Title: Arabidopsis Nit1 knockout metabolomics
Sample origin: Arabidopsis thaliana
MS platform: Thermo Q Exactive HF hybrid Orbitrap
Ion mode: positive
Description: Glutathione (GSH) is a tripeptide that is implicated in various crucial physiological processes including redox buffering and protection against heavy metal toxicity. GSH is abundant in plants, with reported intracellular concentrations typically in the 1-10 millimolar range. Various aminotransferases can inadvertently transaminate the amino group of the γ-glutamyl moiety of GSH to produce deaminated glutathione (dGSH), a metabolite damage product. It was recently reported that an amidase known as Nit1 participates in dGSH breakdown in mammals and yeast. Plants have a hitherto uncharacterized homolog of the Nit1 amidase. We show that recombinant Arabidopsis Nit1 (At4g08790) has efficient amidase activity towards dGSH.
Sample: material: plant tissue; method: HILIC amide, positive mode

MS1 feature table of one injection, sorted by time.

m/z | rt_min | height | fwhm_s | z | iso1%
104.1253 | 4.91 | 1.2e6 | 3 | - | -
326.1240 | 4.91 | 8.1e6 | 5 | 1 | 14
207.0656 | 4.91 | 3.2e6 | 6 | 1 | 15
720.5547 | 4.91 | 2.7e6 | 4 | 1 | 34
516.1806 | 4.91 | 2.7e6 | 5 | 1 | 30
371.1454 | 4.92 | 4.2e6 | 4 | 1 | 16
207.1055 | 4.92 | 3.8e6 | 5 | 1 | 9
192.0658 | 4.92 | 2.2e6 | 5 | 1 | 12
189.0947 | 4.92 | 2.0e6 | 4 | - | -
156.1021 | 4.92 | 1.4e6 | 6 | - | -
296.0981 | 4.92 | 1.3e6 | 10 | - | -
100.0758 | 4.93 | 8.7e6 | 6 | - | -
141.0660 | 4.94 | 6.5e6 | 5 | 1 | 8
231.1343 | 4.94 | 2.5e6 | 5 | 1 | 10
100.1122 | 4.94 | 1.4e6 | 3 | - | -
308.1326 | 4.94 | 1.1e6 | 5 | 1 | 25
153.1276 | 4.97 | 3.6e6 | 7 | 1 | 9
314.1814 | 4.97 | 2.2e6 | 3 | - | -
474.2340 | 4.97 | 1.7e6 | 10 | - | -
175.1484 | 4.97 | 1.6e6 | 6 | - | -
92.0370 | 4.97 | 1.4e6 | 5 | - | -
275.0766 | 4.97 | 1.4e6 | 6 | - | -
190.1263 | 4.97 | 1.3e6 | 2 | - | -
420.2232 | 4.97 | 1.3e6 | 3 | - | -
303.1271 | 4.97 | 1.3e6 | 4 | - | -
343.1755 | 4.97 | 1.2e6 | 7 | - | -
457.2073 | 4.97 | 1.2e6 | 7 | - | -
104.1013 | 4.98 | 7.7e6 | 4 | - | -
104.0872 | 4.98 | 6.0e6 | 2 | - | -
104.0986 | 4.99 | 3.8e6 | 2 | - | -
103.8158 | 5.01 | 5.8e6 | 3 | - | -
104.3993 | 5.01 | 5.6e6 | 4 | - | -
105.4178 | 5.01 | 3.9e6 | 2 | - | -
102.8204 | 5.01 | 3.7e6 | 2 | - | -
218.1035 | 5.02 | 6.2e6 | 2 | - | -
138.1279 | 5.02 | 6.1e6 | 3 | - | -
478.1240 | 5.02 | 4.4e6 | 2 | - | -
177.0661 | 5.02 | 3.4e6 | 12 | - | -
60.0810 | 5.02 | 2.5e6 | 5 | - | -
170.0999 | 5.02 | 2.2e6 | 1 | - | -
416.4331 | 5.02 | 5.3e6 | 6 | - | -
207.2070 | 5.02 | 3.6e6 | 3 | - | -
570.2187 | 5.02 | 2.1e6 | 6 | - | -
526.1924 | 5.02 | 2.0e6 | 2 | - | -
355.1182 | 5.02 | 1.2e6 | 2 | - | -
373.1287 | 5.03 | 3.4e6 | 4 | 1 | 10
191.1433 | 5.03 | 1.7e6 | 6 | - | -
102.8217 | 5.04 | 3.7e6 | 5 | - | -
105.4165 | 5.04 | 3.5e6 | 6 | - | -
108.1320 | 5.04 | 1.7e6 | 3 | - | -
342.1162 | 5.04 | 2.4e6 | 3 | 1 | 34
112.0759 | 5.05 | 6.9e6 | 2 | - | -
130.0653 | 5.06 | 1.0e7 | 1 | - | -
474.2340 | 5.06 | 3.5e6 | 4 | 1 | 23
457.2072 | 5.06 | 2.0e6 | 3 | - | -
400.2370 | 5.06 | 1.3e6 | 4 | - | -
175.1484 | 5.07 | 1.3e6 | 7 | - | -
100.0758 | 5.08 | 7.7e6 | 3 | - | -
158.0729 | 5.08 | 1.4e6 | 6 | - | -
232.1198 | 5.08 | 1.2e6 | 9 | - | -
496.1061 | 5.09 | 7.5e6 | 4 | 1 | 25
175.1154 | 5.09 | 4.8e6 | 4 | 1 | 11
239.0654 | 5.09 | 2.7e6 | 4 | - | -
206.0512 | 5.10 | 7.8e6 | 4 | 1 | 11
117.0574 | 5.10 | 3.8e6 | 4 | - | -
401.1166 | 5.10 | 3.5e6 | 4 | 1 | 24
513.1328 | 5.10 | 3.0e6 | 4 | 1 | 20
177.0484 | 5.10 | 2.5e6 | 4 | - | -
516.1808 | 5.10 | 1.7e6 | 4 | 1 | 28
433.1138 | 5.10 | 1.2e6 | 3 | - | -
205.0433 | 5.11 | 5.1e6 | 4 | 1 | 8
579.1716 | 5.11 | 4.5e6 | 3 | 1 | 35
319.1445 | 5.11 | 1.7e6 | 4 | - | -
147.0555 | 5.11 | 1.5e6 | 4 | - | -
492.1509 | 5.11 | 1.2e6 | 4 | 1 | 29
116.0708 | 5.12 | 5.5e6 | 7 | - | -
140.0708 | 5.12 | 5.4e6 | 7 | 1 | 10
176.1106 | 5.12 | 3.9e6 | 3 | 1 | 5
70.0653 | 5.12 | 6.7e6 | 3 | - | -
196.0463 | 5.13 | 6.4e6 | 4 | 1 | 7
365.1924 | 5.14 | 6.8e6 | 8 | 1 | 17
124.1122 | 5.14 | 2.9e6 | 2 | 1 | 13
70.0653 | 5.14 | 5.7e6 | 2 | - | -
204.0877 | 5.15 | 3.7e6 | 2 | - | -
353.1713 | 5.15 | 3.0e6 | 3 | 1 | 24
481.1349 | 5.15 | 2.9e6 | 2 | 1 | 17
454.1714 | 5.15 | 2.6e6 | 3 | 1 | 20
464.1085 | 5.15 | 2.0e6 | 2 | - | -
100.0758 | 5.16 | 8.0e6 | 8 | - | -
112.0759 | 5.17 | 5.2e6 | 3 | - | -
102.1279 | 5.17 | 4.4e6 | 7 | - | -
249.1159 | 5.17 | 4.2e6 | 4 | 1 | 15
293.1169 | 5.17 | 5.1e6 | 4 | 1 | 13
132.0479 | 5.17 | 3.3e6 | 3 | - | -
208.0828 | 5.17 | 3.1e6 | 4 | 1 | 10
370.1357 | 5.17 | 2.8e6 | 3 | 1 | 11
144.9823 | 5.17 | 2.5e6 | 28 | - | -
301.1398 | 5.17 | 1.3e6 | 7 | - | -
254.0849 | 5.18 | 4.6e6 | 3 | 1 | 16
416.1377 | 5.18 | 4.2e6 | 3 | 1 | 21
146.9805 | 5.18 | 1.2e6 | 27 | - | -
153.1275 | 5.19 | 4.6e6 | 2 | - | -
506.1664 | 5.20 | 4.0e6 | 3 | 1 | 30
170.1177 | 5.20 | 1.9e6 | 28 | - | -
558.2817 | 5.20 | 3.8e6 | 7 | 1 | 34
326.1238 | 5.20 | 2.9e6 | 3 | 1 | 17
420.2234 | 5.20 | 1.8e6 | 3 | 1 | 26
457.2074 | 5.21 | 4.1e6 | 3 | 1 | 25
191.1433 | 5.21 | 4.0e6 | 3 | 1 | 17
209.1539 | 5.21 | 2.5e6 | 3 | 1 | 11
474.2340 | 5.21 | 2.4e6 | 3 | 1 | 22
133.1013 | 5.21 | 2.3e6 | 3 | 1 | 12
520.3404 | 5.21 | 1.6e6 | 2 | 1 | 29
129.1024 | 5.21 | 1.4e6 | 7 | - | -
525.3643 | 5.21 | 1.4e6 | 5 | 1 | 31
137.0963 | 5.21 | 1.3e6 | 3 | - | -
88.0758 | 5.22 | 3.3e6 | 9 | - | -
272.1132 | 5.22 | 7.1e6 | 6 | 1 | 14
314.1813 | 5.22 | 1.6e6 | 13 | 1 | 18
162.0551 | 5.23 | 5.2e6 | 6 | 1 | 21
308.1342 | 5.23 | 4.4e6 | 7 | - | -
252.0903 | 5.23 | 2.8e6 | 4 | 1 | 9
145.0497 | 5.23 | 2.2e6 | 6 | 1 | 8
85.0285 | 5.23 | 1.7e6 | 3 | - | -
97.0286 | 5.23 | 1.3e6 | 7 | - | -
303.1273 | 5.24 | 1.7e6 | 13 | - | -
166.0726 | 5.24 | 1.4e6 | 6 | - | -
233.1685 | 5.24 | 1.3e6 | 3 | - | -
213.0365 | 5.25 | 9.8e6 | 4 | 1 | 5
289.0921 | 5.25 | 2.7e6 | 7 | 1 | 15
127.0391 | 5.25 | 2.4e6 | 7 | 1 | 7
518.3249 | 5.25 | 2.1e6 | 2 | 1 | 22
372.2023 | 5.25 | 1.2e6 | 4 | - | -
131.0686 | 5.25 | 4.0e6 | 2 | - | -
73.0649 | 5.25 | 2.5e6 | 7 | - | -
92.0370 | 5.25 | 1.5e6 | 2 | - | -
144.0684 | 5.26 | 1.2e6 | 3 | - | -
513.1329 | 5.27 | 5.9e6 | 3 | 1 | 21
189.0483 | 5.27 | 2.5e6 | 3 | 1 | 10
99.7785 | 5.27 | 2.4e6 | 3 | - | -
99.7806 | 5.27 | 1.5e6 | 3 | - | -
205.0433 | 5.27 | 1.0e7 | 3 | 1 | 9
117.0574 | 5.27 | 8.0e6 | 3 | 1 | 10
177.0483 | 5.27 | 6.0e6 | 3 | 1 | 10
558.1912 | 5.27 | 5.7e6 | 3 | 1 | 31
368.2284 | 5.27 | 5.0e6 | 6 | 1 | 18
319.1446 | 5.27 | 4.5e6 | 3 | 1 | 23
147.0554 | 5.27 | 3.3e6 | 3 | - | -
381.1121 | 5.27 | 2.5e6 | 3 | - | -
448.1819 | 5.27 | 2.0e6 | 5 | 1 | 21
145.0524 | 5.27 | 1.7e6 | 3 | - | -
132.0446 | 5.27 | 1.6e6 | 3 | - | -
162.0373 | 5.27 | 1.4e6 | 3 | - | -
219.0590 | 5.27 | 1.3e6 | 3 | - | -
269.1023 | 5.27 | 1.2e6 | 4 | - | -
351.2018 | 5.27 | 1.2e6 | 6 | - | -
96.0445 | 5.28 | 3.2e6 | 2 | - | -
383.2181 | 5.28 | 2.0e6 | 3 | 1 | 20
404.1951 | 5.28 | 1.8e6 | 6 | - | -
207.1053 | 5.28 | 1.5e6 | 6 | - | -
225.1488 | 5.28 | 1.2e6 | 11 | - | -
324.1479 | 5.30 | 4.5e6 | 3 | 1 | 15
102.1279 | 5.30 | 3.4e6 | 3 | - | -
193.0897 | 5.30 | 1.5e6 | 4 | - | -
96.0445 | 5.31 | 4.8e6 | 2 | 1 | 5
208.0828 | 5.32 | 9.4e6 | 2 | 1 | 8
370.1359 | 5.32 | 8.2e6 | 2 | 1 | 16
520.3408 | 5.32 | 1.8e6 | 3 | 1 | 32
190.0721 | 5.32 | 1.5e6 | 3 | - | -
110.0966 | 5.32 | 1.3e6 | 3 | - | -
169.2573 | 5.32 | 8.3e6 | 3 | 1 | 5
170.1402 | 5.32 | 2.6e6 | 5 | 1 | 6
68.1297 | 5.32 | 2.0e6 | 4 | - | -
66.1156 | 5.33 | 2.0e6 | 4 | - | -
84.1261 | 5.33 | 1.4e6 | 4 | - | -
132.0479 | 5.34 | 1.0e7 | 2 | 1 | 5
100.0758 | 5.34 | 8.0e6 | 13 | - | -
346.1502 | 5.34 | 5.5e6 | 4 | 1 | 18
558.2818 | 5.34 | 4.4e6 | 4 | 1 | 31
294.0976 | 5.34 | 3.5e6 | 3 | 1 | 18
496.3404 | 5.34 | 3.4e6 | 3 | 1 | 28
513.1209 | 5.34 | 2.4e6 | 2 | 1 | 26
287.1242 | 5.35 | 3.3e6 | 5 | 1 | 14
516.1719 | 5.35 | 2.2e6 | 3 | 1 | 24
239.1505 | 5.35 | 1.4e6 | 3 | - | -
464.2133 | 5.35 | 7.7e6 | 2 | 1 | 21
518.3248 | 5.35 | 2.4e6 | 3 | 1 | 24
181.1225 | 5.35 | 1.7e6 | 3 | - | -
474.2340 | 5.35 | 1.3e6 | 4 | 1 | 25
88.0507 | 5.36 | 1.2e6 | 3 | - | -
88.0758 | 5.37 | 5.2e6 | 6 | - | -
81.0449 | 5.37 | 4.8e6 | 2 | 1 | 7
807.3456 | 5.37 | 2.7e6 | 4 | 1 | 46
76.0758 | 5.37 | 1.7e6 | 4 | - | -
298.1501 | 5.38 | 8.9e6 | 5 | 1 | 11
303.1055 | 5.38 | 2.6e6 | 3 | 1 | 9
354.1553 | 5.38 | 1.5e6 | 3 | 1 | 17
174.1127 | 5.38 | 1.3e6 | 5 | 1 | 16
171.0766 | 5.38 | 1.2e6 | 4 | - | -
134.0813 | 5.39 | 5.7e6 | 3 | 1 | 5
232.1295 | 5.39 | 3.6e6 | 4 | 1 | 12
310.1476 | 5.40 | 8.7e6 | 5 | 1 | 17
252.1089 | 5.40 | 2.8e6 | 2 | 1 | 13
247.0750 | 5.40 | 2.7e6 | 4 | 1 | 9
379.0434 | 5.40 | 1.8e6 | 6 | 1 | 19
261.1636 | 5.41 | 1.4e6 | 3 | - | -
138.0915 | 5.41 | 8.4e6 | 2 | 1 | 8
90.0915 | 5.42 | 2.5e6 | 1 | - | -
363.0690 | 5.43 | 4.7e6 | 6 | 1 | 16
531.1288 | 5.43 | 4.2e6 | 6 | 1 | 28
191.0487 | 5.43 | 4.0e6 | 8 | 1 | 9
91.0544 | 5.43 | 3.6e6 | 2 | 1 | 7
174.0552 | 5.43 | 2.5e6 | 3 | 1 | 10
361.1218 | 5.43 | 1.6e6 | 6 | - | -
703.1492 | 5.43 | 1.5e6 | 6 | 1 | 37
175.0392 | 5.44 | 6.8e6 | 5 | 1 | 14
147.0442 | 5.44 | 5.5e6 | 4 | 1 | 10
154.0864 | 5.44 | 2.0e6 | 5 | - | -
234.1241 | 5.44 | 2.0e6 | 4 | 1 | 10
385.1248 | 5.44 | 1.2e6 | 6 | 1 | 16
100.0758 | 5.45 | 7.9e6 | 5 | - | -
89.5265 | 5.46 | 5.8e6 | 5 | - | -
89.5283 | 5.46 | 3.5e6 | 5 | - | -
119.0493 | 5.46 | 3.4e6 | 5 | - | -
499.1056 | 5.46 | 2.3e6 | 3 | 1 | 18
225.0760 | 5.46 | 2.2e6 | 4 | - | -
366.1778 | 5.46 | 1.5e6 | 7 | - | -
698.1938 | 5.47 | 1.0e7 | 5 | 1 | 34
307.1768 | 5.47 | 9.2e6 | 3 | 1 | 16
399.1404 | 5.47 | 5.9e6 | 4 | 1 | 19
340.0793 | 5.47 | 3.9e6 | 5 | - | -
91.0544 | 5.47 | 3.2e6 | 3 | - | -
161.0996 | 5.47 | 2.1e6 | 5 | - | -
376.1611 | 5.47 | 1.2e6 | 6 | - | -
306.1089 | 5.47 | 1.2e6 | 3 | - | -
253.1285 | 5.47 | 7.2e6 | 6 | 1 | 13
120.0657 | 5.47 | 1.1e6 | 3 | - | -
270.1551 | 5.48 | 1.0e7 | 6 | 1 | 11
96.0809 | 5.48 | 3.8e6 | 3 | - | -
457.2074 | 5.48 | 3.5e6 | 5 | 1 | 28
126.0664 | 5.48 | 2.3e6 | 3 | - | -
399.2166 | 5.48 | 1.3e6 | 3 | - | -
133.0609 | 5.48 | 1.2e6 | 5 | - | -
287.1241 | 5.49 | 3.7e6 | 3 | 1 | 10
118.0653 | 5.49 | 2.5e6 | 76 | - | -
414.1619 | 5.49 | 2.2e6 | 3 | 1 | 17
474.2338 | 5.49 | 1.5e6 | 3 | 1 | 32
316.1393 | 5.49 | 1.4e6 | 7 | - | -
381.1658 | 5.49 | 1.3e6 | 3 | - | -
163.0603 | 5.49 | 1.2e6 | 4 | - | -
344.1168 | 5.49 | 6.1e6 | 3 | 1 | 16
647.2720 | 5.49 | 5.5e6 | 4 | 1 | 38
85.0285 | 5.49 | 1.7e6 | 5 | - | -
113.0236 | 5.49 | 1.6e6 | 2 | - | -
146.0636 | 5.50 | 4.3e6 | 25 | - | -
145.0497 | 5.50 | 2.1e6 | 6 | - | -
436.0768 | 5.50 | 1.9e6 | 5 | - | -
96.0809 | 5.51 | 5.6e6 | 3 | 1 | 6
453.1036 | 5.51 | 4.6e6 | 4 | 1 | 15
116.1072 | 5.51 | 1.4e6 | 6 | - | -
252.0869 | 5.51 | 1.2e6 | 3 | - | -
148.0792 | 5.52 | 5.7e6 | 3 | - | -
307.1228 | 5.52 | 1.5e6 | 7 | - | -
340.1971 | 5.52 | 1.5e6 | 3 | - | -
127.1231 | 5.53 | 3.9e6 | 6 | - | -
245.1499 | 5.53 | 3.8e6 | 6 | 1 | 10
87.8487 | 5.53 | 2.6e6 | 5 | - | -
88.3033 | 5.53 | 2.5e6 | 5 | - | -
310.1323 | 5.53 | 1.9e6 | 2 | - | -
734.3404 | 5.53 | 1.7e6 | 2 | 1 | 47
610.2136 | 5.53 | 1.3e6 | 1 | - | -
532.2185 | 5.53 | 1.2e6 | 5 | - | -
275.1970 | 5.53 | 1.1e6 | 5 | - | -
352.1973 | 5.54 | 3.0e6 | 3 | 1 | 12
301.1584 | 5.54 | 2.9e6 | 5 | 1 | 9
544.2759 | 5.54 | 7.1e6 | 3 | 1 | 35
191.1433 | 5.54 | 7.0e6 | 6 | 1 | 14
407.2027 | 5.54 | 2.7e6 | 5 | 1 | 17
87.0754 | 5.54 | 2.2e6 | 5 | - | -
129.1024 | 5.55 | 2.6e6 | 24 | - | -
74.0714 | 5.55 | 2.3e6 | 6 | - | -
534.4158 | 5.55 | 1.1e6 | 5 | - | -
89.0728 | 5.56 | 8.3e6 | 4 | - | -
87.8494 | 5.56 | 1.8e6 | 3 | - | -
382.1712 | 5.56 | 1.2e6 | 3 | - | -
476.2129 | 5.56 | 1.2e6 | 3 | - | -
322.1687 | 5.57 | 7.6e6 | 4 | 1 | 17
235.1002 | 5.57 | 2.6e6 | 6 | - | -
87.0743 | 5.57 | 2.6e6 | 3 | - | -
283.2384 | 5.57 | 1.2e6 | 5 | - | -
89.0946 | 5.57 | 2.8e6 | 3 | - | -
89.0817 | 5.58 | 3.0e6 | 2 | - | -
587.2458 | 5.58 | 2.0e6 | 2 | - | -
461.1452 | 5.58 | 1.9e6 | 3 | - | -
89.0732 | 5.59 | 8.4e6 | 3 | - | -
88.0620 | 5.59 | 3.3e6 | 3 | - | -
131.0948 | 5.59 | 1.9e6 | 5 | - | -
333.1297 | 5.59 | 1.7e6 | 4 | - | -
406.1712 | 5.59 | 1.5e6 | 9 | 1 | 17
338.1236 | 5.59 | 1.3e6 | 3 | - | -
374.0765 | 5.61 | 7.6e6 | 3 | 1 | 12
297.0585 | 5.61 | 5.0e6 | 3 | 1 | 14
212.0235 | 5.61 | 5.0e6 | 2 | - | -
359.1174 | 5.61 | 2.7e6 | 4 | 1 | 18
320.1344 | 5.61 | 2.6e6 | 4 | - | -
614.2452 | 5.61 | 2.4e6 | 2 | 1 | 27
191.0818 | 5.61 | 1.6e6 | 3 | - | -
406.2077 | 5.61 | 1.6e6 | 5 | - | -
396.0585 | 5.61 | 1.5e6 | 2 | - | -
360.1659 | 5.61 | 1.4e6 | 4 | - | -
469.2190 | 5.61 | 1.3e6 | 3 | 1 | 49
147.0446 | 5.61 | 1.3e6 | 2 | - | -
69.2900 | 5.61 | 1.2e6 | 5 | - | -
312.1292 | 5.62 | 3.8e6 | 6 | 1 | 17
229.1074 | 5.62 | 3.6e6 | 4 | 1 | 10
287.1106 | 5.62 | 3.1e6 | 3 | 1 | 14
145.0497 | 5.62 | 2.2e6 | 5 | - | -
422.2029 | 5.62 | 1.4e6 | 4 | - | -
163.0603 | 5.62 | 1.3e6 | 4 | - | -
322.0959 | 5.62 | 1.2e6 | 3 | - | -
209.1176 | 5.62 | 1.2e6 | 4 | - | -
100.0758 | 5.63 | 9.2e6 | 3 | 1 | 7
466.2934 | 5.63 | 4.3e6 | 3 | 1 | 26
368.1920 | 5.63 | 4.0e6 | 4 | 1 | 17
118.0864 | 5.63 | 2.6e6 | 5 | - | -
491.1668 | 5.63 | 1.6e6 | 3 | 1 | 45
85.0285 | 5.63 | 1.4e6 | 4 | - | -
310.1863 | 5.63 | 1.2e6 | 3 | - | -
219.1529 | 5.64 | 7.6e6 | 4 | 1 | 12
179.0739 | 5.64 | 3.0e6 | 3 | 1 | 8
161.0633 | 5.64 | 2.4e6 | 3 | - | -
424.2184 | 5.64 | 1.6e6 | 3 | 1 | 14
345.1298 | 5.64 | 1.3e6 | 3 | 1 | 13
156.1134 | 5.64 | 4.4e6 | 7 | 1 | 10
452.1301 | 5.64 | 1.8e6 | 3 | 1 | 22
479.1900 | 5.64 | 1.4e6 | 3 | 1 | 27
452.1699 | 5.64 | 1.3e6 | 2 | - | -
268.1039 | 5.65 | 2.8e6 | 3 | 1 | 12
490.2290 | 5.66 | 4.5e6 | 5 | 1 | 23
113.0477 | 5.66 | 3.1e6 | 3 | 1 | 4
187.1556 | 5.66 | 3.0e6 | 4 | 1 | 9
430.1570 | 5.66 | 2.4e6 | 3 | 1 | 24
584.2417 | 5.66 | 2.0e6 | 3 | 1 | 33
207.1383 | 5.66 | 1.6e6 | 6 | 1 | 14
534.2341 | 5.66 | 1.4e6 | 3 | 1 | 27
134.1177 | 5.66 | 1.1e6 | 5 | - | -
89.0791 | 5.67 | 4.4e6 | 2 | - | -
224.0912 | 5.67 | 2.2e6 | 3 | - | -
95.0241 | 5.67 | 1.5e6 | 3 | - | -
611.2201 | 5.67 | 1.4e6 | 2 | - | -
120.1021 | 5.68 | 2.3e6 | 6 | - | -
568.2509 | 5.69 | 6.1e6 | 4 | 1 | 32
502.2652 | 5.69 | 1.2e6 | 2 | 1 | 24
388.1608 | 5.69 | 1.2e6 | 4 | - | -
319.1076 | 5.69 | 1.2e6 | 2 | - | -
191.1433 | 5.69 | 7.4e6 | 3 | 1 | 13
439.1969 | 5.69 | 5.4e6 | 3 | 1 | 25
614.2453 | 5.69 | 3.0e6 | 3 | 1 | 35
133.1014 | 5.69 | 1.9e6 | 3 | - | -
318.1553 | 5.69 | 1.8e6 | 4 | - | -
137.0963 | 5.69 | 1.6e6 | 3 | - | -
421.1863 | 5.69 | 1.4e6 | 3 | 1 | 22
515.2608 | 5.69 | 1.2e6 | 3 | - | -
516.1806 | 5.69 | 1.1e6 | 4 | 1 | 26
250.1289 | 5.70 | 5.7e6 | 6 | 1 | 13
474.2341 | 5.70 | 4.8e6 | 4 | 1 | 26
208.0641 | 5.70 | 4.3e6 | 3 | 1 | 9
209.1539 | 5.70 | 3.9e6 | 6 | 1 | 17
237.1125 | 5.70 | 2.9e6 | 4 | 1 | 17
473.2025 | 5.70 | 2.8e6 | 5 | 1 | 27
225.1488 | 5.70 | 1.9e6 | 4 | 1 | 14
127.0867 | 5.70 | 1.3e6 | 4 | - | -
104.1072 | 5.71 | 7.1e6 | 6 | - | -
276.1268 | 5.71 | 6.1e6 | 3 | 1 | 13
100.0758 | 5.72 | 7.2e6 | 9 | - | -
158.0273 | 5.72 | 4.5e6 | 7 | - | -
74.0602 | 5.72 | 4.1e6 | 4 | 1 | 5
267.0836 | 5.72 | 2.4e6 | 4 | 1 | 10
163.0402 | 5.73 | 5.6e6 | 3 | - | -
422.0613 | 5.73 | 5.0e6 | 2 | 1 | 11
294.1010 | 5.73 | 4.0e6 | 2 | 1 | 14
130.0687 | 5.73 | 2.4e6 | 3 | 1 | 7
504.1574 | 5.73 | 1.9e6 | 3 | 1 | 19
81.0216 | 5.73 | 1.9e6 | 3 | - | -
212.0591 | 5.73 | 1.6e6 | 4 | - | -
178.0358 | 5.73 | 1.4e6 | 4 | - | -
81.0231 | 5.73 | 1.3e6 | 3 | - | -
406.0482 | 5.73 | 1.2e6 | 2 | - | -
439.0881 | 5.73 | 1.2e6 | 4 | - | -
128.0529 | 5.73 | 1.2e6 | 2 | - | -
114.0374 | 5.74 | 6.4e6 | 2 | 1 | 6
82.0652 | 5.74 | 3.5e6 | 3 | - | -
87.0265 | 5.74 | 2.3e6 | 2 | - | -
192.0657 | 5.74 | 2.2e6 | 3 | - | -
309.0830 | 5.74 | 1.8e6 | 2 | - | -
85.5242 | 5.74 | 1.7e6 | 2 | - | -
404.0507 | 5.74 | 1.3e6 | 2 | - | -
103.0578 | 5.74 | 1.2e6 | 3 | - | -
456.1145 | 5.74 | 1.2e6 | 3 | 1 | 9
422.1662 | 5.75 | 4.1e6 | 3 | 1 | 23
